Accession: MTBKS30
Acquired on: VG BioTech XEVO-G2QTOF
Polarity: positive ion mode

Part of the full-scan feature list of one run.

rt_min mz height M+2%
2.72 163.040 1.2e3 -
3.09 163.038 2.8e3 -
3.19 145.028 3.1e2 -
3.92 85.027 2.1e2 -
4.18 450.121 1.1e2 -
4.19 287.055 4.4e3 -
4.19 213.057 4.4e1 -
4.56 209.104 6.0e1 -
4.57 171.084 1.0e2 -
4.59 173.099 8.6e1 -
4.60 122.026 1.4e2 -
4.60 263.151 1.1e2 -
4.77 169.085 2.0e2 -
4.79 123.077 6.0e1 -
4.84 169.087 3.0e2 -
5.21 574.294 9.3e1 -
5.46 125.060 1.3e2 -
5.48 485.256 5.2e2 -
5.48 449.231 3.4e2 -
5.49 169.085 1.2e3 -
5.49 1203.433 3.8e2 -
5.49 486.250 1.4e2 -
5.49 547.195 1.0e2 -
5.53 503.283 2.8e2 -
5.53 565.220 8.3e1 -
5.54 504.261 2.8e2 -
5.54 565.206 7.6e1 -
5.54 548.208 2.3e1 -
5.56 1201.471 1.1e3 -
5.56 467.248 1.8e2 -
5.56 397.140 3.9e1 -
5.57 468.245 1.8e2 -
5.72 123.081 1.2e2 -
5.73 169.085 8.2e2 -
5.86 169.085 1.2e3 -
5.86 1169.460 7.4e2 -
5.87 451.246 1.6e2 -
6.05 169.085 3.3e2 -
6.22 169.086 1.7e2 -
6.70 423.290 7.3e2 -
6.70 169.082 1.1e2 -
6.81 155.084 6.1e1 -
6.90 283.169 1.3e3 -
11.15 533.248 1.2e2 -
11.18 594.280 1.5e4 -
11.18 593.277 9.8e3 -
11.41 1216.561 9.6e1 -
12.74 147.930 1.8e2 -
13.10 97.968 1.6e2 -
